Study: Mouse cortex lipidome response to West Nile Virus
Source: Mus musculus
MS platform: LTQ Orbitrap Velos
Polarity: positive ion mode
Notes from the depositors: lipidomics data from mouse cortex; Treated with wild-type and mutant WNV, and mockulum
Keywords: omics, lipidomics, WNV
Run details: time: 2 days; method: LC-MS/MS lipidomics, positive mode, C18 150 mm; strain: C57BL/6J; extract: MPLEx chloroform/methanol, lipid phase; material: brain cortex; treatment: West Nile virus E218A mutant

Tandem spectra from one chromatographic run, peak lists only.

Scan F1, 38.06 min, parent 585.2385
568.8192;3
568.1401;100
566.6669;2
339.9906;16
211.0917;21

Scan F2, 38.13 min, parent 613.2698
595.5215;38
594.8755;19
576.5963;89
565.6632;12
553.1611;25
478.3116;64
454.3537;92
451.1178;70
443.3353;85
435.2795;61
413.2041;55
407.0915;100
391.1521;24
357.0351;66
287.7523;93
201.1532;21

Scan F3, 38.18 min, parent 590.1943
590.1937;100
345.1952;6
334.2357;6
299.8991;6
297.0087;6
269.0048;7
238.1780;6
134.9180;6
133.0858;13
97.0604;6

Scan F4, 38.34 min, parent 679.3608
662.5121;68
661.5784;100
635.4846;27
634.4775;23
617.5550;15
591.2573;23
590.3506;13
551.4654;23
534.4584;13
530.6852;23
528.4830;28
515.2131;20
494.4792;18
477.3970;11
465.1018;21
459.4537;16
457.4362;11
408.1382;11
383.3659;18
309.1065;35
307.2676;11
305.2753;18

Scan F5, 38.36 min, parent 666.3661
621.3096;100
565.2466;13
509.1845;39
453.1217;8
433.1527;6
335.1763;10
279.1140;8
271.2052;7
243.1735;1
223.0515;5
215.1428;3
213.1632;1
159.0798;1

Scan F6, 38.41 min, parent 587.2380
570.2797;100
569.5793;42
568.4385;9
541.4173;1
529.3636;2
524.6578;1
523.6260;2
516.9019;2
489.4311;1
342.0382;12
341.0572;3
340.0884;6
213.2516;5
212.2452;7
211.1460;18
195.0797;1

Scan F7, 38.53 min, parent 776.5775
759.6591;3
758.6163;100
734.9574;2
719.2878;1
710.8687;2
702.2893;2
688.2767;4
678.6344;6
659.4630;1
653.5562;2
635.6024;2
600.7062;2
532.6243;1
529.4775;2
491.3571;2
466.3495;1
441.2837;1
184.9411;1
184.0545;20

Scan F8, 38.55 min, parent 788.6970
770.6433;6
746.6024;1
745.5106;7
731.6390;1
730.8971;3
730.1599;7
727.9786;3
712.7494;5
690.6531;2
677.4828;1
647.6333;30
603.5952;11
559.5910;3
546.4362;1
483.5337;1
435.4374;100
433.5095;3
397.4807;3
391.4368;1
365.2789;1
243.2595;1
184.0635;17

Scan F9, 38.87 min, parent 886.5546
869.5504;8
868.6136;63
865.8807;9
837.2637;17
830.8336;12
828.6449;31
827.7493;13
826.8140;14
824.1270;10
799.6312;100
798.7169;24
745.8960;14
741.7151;15
711.7057;9
701.6555;81
695.7177;11
687.9098;11
612.7593;10
601.5277;11
527.5414;9
392.3654;10
198.9425;20

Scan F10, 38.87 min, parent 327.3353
289.9577;3
251.0466;12
233.0354;38
229.1023;7
228.0927;6
220.9965;4
215.0697;6
174.9911;11
171.0808;6
164.9209;5
153.0697;24
133.8886;4
117.0705;4
101.0611;4
100.0697;4
98.9841;100
95.0856;8

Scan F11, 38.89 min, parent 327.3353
310.2666;5
309.3011;15
300.3043;1
299.2720;3
295.2856;3
292.2671;1
291.2832;6
285.2464;5
283.1613;2
281.2662;16
271.3294;2
268.3309;2
267.1759;7
250.9680;100
227.1541;2
195.0161;2
187.1341;2
179.8457;1
175.0590;8
139.1006;2
137.0221;3
89.0080;2

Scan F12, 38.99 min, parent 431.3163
431.3172;9
414.2916;18
413.0788;1
361.0240;2
348.2447;20
343.0139;1
292.2993;3
226.2529;1
210.9497;7
208.9527;15
206.0728;11
170.0966;3
98.9841;100

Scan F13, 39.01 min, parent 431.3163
414.2590;26
413.1932;7
386.2281;1
375.2087;3
371.1626;1
349.0087;1
348.2191;11
343.0683;7
321.9397;2
320.9239;100
319.9824;2
318.8991;46
307.2509;2
289.2222;2
210.9201;6
208.9589;13
206.1652;4
170.0873;3
125.0971;3
98.9702;1

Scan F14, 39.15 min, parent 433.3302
416.2891;2
350.2406;2
322.9146;3
320.9181;3
212.9464;3
210.9497;23
208.9526;19
208.0695;1
149.0229;2
100.9885;1
98.9841;100

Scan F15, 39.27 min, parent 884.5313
866.7239;3
841.4894;1
799.5106;1
797.5173;17
786.6312;3
699.5989;100
698.5878;13
697.6134;10
624.6705;3
623.5203;1

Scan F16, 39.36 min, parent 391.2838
391.2820;26
374.3465;6
373.2658;11
357.1574;3
355.3748;11
335.2247;6
331.1273;2
309.1231;4
305.9717;3
302.3135;2
294.3474;3
280.1016;4
279.1275;100
260.9901;39
255.0941;2
249.2159;2
242.1976;3
222.1029;2
167.1285;14
148.9776;96
145.0186;3
138.1823;2

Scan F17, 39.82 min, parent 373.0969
357.0685;6
301.0580;15
296.7895;4
287.0060;100
286.0081;18
285.0087;30
284.2626;3
283.2615;5
283.0472;7
270.9765;9
268.9959;5
187.0963;7
151.0402;4
149.0448;7
118.0013;3
111.0442;7
99.1038;3
93.0709;3

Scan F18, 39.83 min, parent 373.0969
357.0237;100
355.3061;11
328.1252;8
312.0013;2
311.3634;6
297.2865;1
283.2059;8
281.2887;3
263.3214;3
257.0978;2
226.9632;5
187.0646;8
133.0662;2

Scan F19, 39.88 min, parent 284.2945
267.2463;30
266.2294;100
265.2793;3
249.2479;12
248.2398;57
247.2423;4
227.2764;2
213.1638;4
199.2079;3
192.1522;1
185.2024;2
178.1881;2
171.1338;3
170.2143;2
166.1795;2
164.2137;3
151.0651;1
150.1410;3
149.1565;1
136.1617;2
129.1273;2
123.1380;1

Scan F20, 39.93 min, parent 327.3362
294.0136;4
276.0136;4
266.9834;5
251.0476;6
248.7285;5
233.0349;17
229.0989;6
215.0716;5
208.2427;4
174.9915;20
164.9208;7
153.0688;9
109.1007;6
98.9840;100

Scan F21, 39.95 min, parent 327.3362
310.2975;4
309.2654;16
283.1436;5
282.2317;4
269.1530;2
267.0769;15
255.2513;2
253.1844;7
250.9647;100
249.2719;4
247.2039;3
245.1692;3
225.2304;3
221.0760;3
213.0842;2
211.1658;2
207.1863;3
175.0023;7
168.9918;1
160.0316;2
159.1204;1
133.0526;3

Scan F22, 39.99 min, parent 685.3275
668.4617;5
652.2737;2
639.5551;3
587.5278;5
552.4520;3
516.2177;3
505.5759;4
504.5321;5
503.6622;2
446.0146;9
430.1778;100
429.1643;39
372.1330;4
356.1429;10
355.1182;17
342.1317;8
341.0690;15
283.2547;3
265.2266;3
255.2040;3
221.2071;3
194.9491;3

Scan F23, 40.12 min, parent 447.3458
431.3732;43
430.4690;84
429.3756;100
412.0529;8
404.3105;8
402.2039;19
384.3543;9
364.3471;8
361.9398;12
359.1960;13
336.2003;9
305.3196;13
293.2903;22
289.0865;46
281.2771;17
206.1262;9
184.9774;8
169.0918;9
149.0812;14
141.1119;33
99.1300;14
85.1162;11

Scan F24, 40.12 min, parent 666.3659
621.3090;100
565.2468;11
509.1841;39
453.1213;9
433.1509;6
406.3722;1
335.1759;11
279.1142;12
271.2045;7
228.2038;2
227.1991;4
223.0519;4
215.1430;3
159.0802;1
118.9444;1
99.9977;1

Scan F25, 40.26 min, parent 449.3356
433.3219;12
432.3977;27
431.2770;100
421.4644;32
413.6513;12
405.0431;10
404.4054;18
403.2384;18
395.3622;10
394.0398;14
392.7250;29
391.3283;27
389.1707;15
366.7770;13
311.3195;8
299.2639;8
278.2902;11
277.0752;9
251.1117;13
209.1635;10
183.1181;12
168.1503;10

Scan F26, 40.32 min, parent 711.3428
694.5162;67
692.9429;62
666.3114;100
651.3540;39
635.3328;24
626.1038;48
613.7181;100
612.6842;86
609.7027;27
591.8005;44
565.4353;39
563.9075;24
531.7014;51
530.6045;91
527.7662;21
509.3936;20
505.5225;31
445.2676;47
265.2622;30
264.2993;56
249.1559;29
227.1639;24

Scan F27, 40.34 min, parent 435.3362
418.4646;6
417.4597;8
393.3247;2
377.1613;2
351.1536;3
324.9997;45
324.0237;6
322.8850;100
322.0840;5
320.9390;39
309.2360;3
291.2421;3
290.2032;2
281.2857;2
277.1764;3
276.2447;6
213.0492;5
211.0059;10
208.9945;2
142.1740;4
141.1554;2
127.1103;4

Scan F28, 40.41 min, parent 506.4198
489.3950;15
488.5193;53
487.8454;8
471.3909;5
470.4777;13
462.0644;11
461.2536;100
448.9322;7
448.3304;11
446.9002;10
443.3029;21
432.2973;5
427.7067;5
425.3766;6
422.0854;7
420.9307;7
364.9319;6
339.1875;6
327.3453;5
320.2187;10
301.6752;8
222.1213;7

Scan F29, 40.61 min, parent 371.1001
355.0698;15
353.0401;2
340.3292;5
339.3251;20
329.0072;3
311.2939;5
310.9959;5
299.0602;2
285.0090;40
281.0511;1
268.9764;2
268.9494;9
195.0356;100
192.8977;3
159.0143;2
149.0447;2
129.0543;3
128.9533;3
118.9837;3
116.9678;28
111.0441;3
106.0861;3

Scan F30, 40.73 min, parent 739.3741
722.2769;9
721.4984;40
720.7085;22
696.5414;9
694.1809;35
681.5033;11
680.8549;13
679.6847;9
677.5770;12
675.6329;12
665.6415;12
658.1357;10
641.5553;10
640.6193;12
598.5690;42
597.6124;100
498.4902;11
376.4600;8
375.2339;84
364.3112;19
255.2461;11
184.1578;9
